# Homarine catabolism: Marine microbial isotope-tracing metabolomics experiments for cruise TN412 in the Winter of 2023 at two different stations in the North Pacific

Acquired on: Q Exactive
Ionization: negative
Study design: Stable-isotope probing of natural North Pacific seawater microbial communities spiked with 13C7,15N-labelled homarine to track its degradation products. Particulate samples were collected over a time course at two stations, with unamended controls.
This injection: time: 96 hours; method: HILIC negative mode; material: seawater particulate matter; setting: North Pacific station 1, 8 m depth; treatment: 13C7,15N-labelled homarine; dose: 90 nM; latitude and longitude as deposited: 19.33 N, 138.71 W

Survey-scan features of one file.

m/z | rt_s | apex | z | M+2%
235.121 | 804 | 5.5e4 | - | -
244.906 | 804 | 4.6e4 | - | -
112.014 | 804 | 4.4e4 | - | -
148.112 | 805 | 5.2e4 | - | -
205.160 | 806 | 1.1e5 | - | -
323.029 | 806 | 5.8e4 | - | -
148.961 | 806 | 4.6e4 | - | -
128.009 | 806 | 2.5e4 | - | -
93.033 | 807 | 2.2e5 | - | -
165.019 | 807 | 1.1e5 | - | -
112.998 | 807 | 6.7e4 | - | -
212.877 | 807 | 4.9e4 | - | -
93.020 | 807 | 4.2e4 | - | -
334.897 | 807 | 4.1e4 | - | -
214.080 | 808 | 1.6e5 | - | -
71.013 | 808 | 3.6e4 | - | -
211.278 | 809 | 4.9e4 | - | -
210.059 | 810 | 9.6e4 | - | -
212.132 | 810 | 6.3e4 | - | -
167.057 | 811 | 4.4e4 | - | -
112.985 | 811 | 4.1e4 | - | -
116.959 | 811 | 3.3e4 | - | -
199.170 | 811 | 3.1e4 | - | -
123.942 | 811 | 2.6e4 | - | -
226.054 | 812 | 1.6e5 | - | -
249.970 | 812 | 9.8e4 | - | -
256.237 | 812 | 4.3e4 | - | -
159.029 | 812 | 5.9e4 | - | -
106.040 | 812 | 5.9e4 | - | -
283.638 | 812 | 5.2e4 | - | -
226.895 | 812 | 3.4e4 | - | -
196.935 | 812 | 2.3e4 | - | -
146.965 | 813 | 7.0e4 | - | -
212.018 | 813 | 5.3e4 | - | -
167.997 | 814 | 4.8e4 | - | -
145.013 | 816 | 1.5e5 | - | -
123.986 | 816 | 2.4e4 | - | -
61.002 | 817 | 2.2e5 | - | -
101.023 | 817 | 1.0e5 | - | -
188.971 | 819 | 3.9e4 | - | -
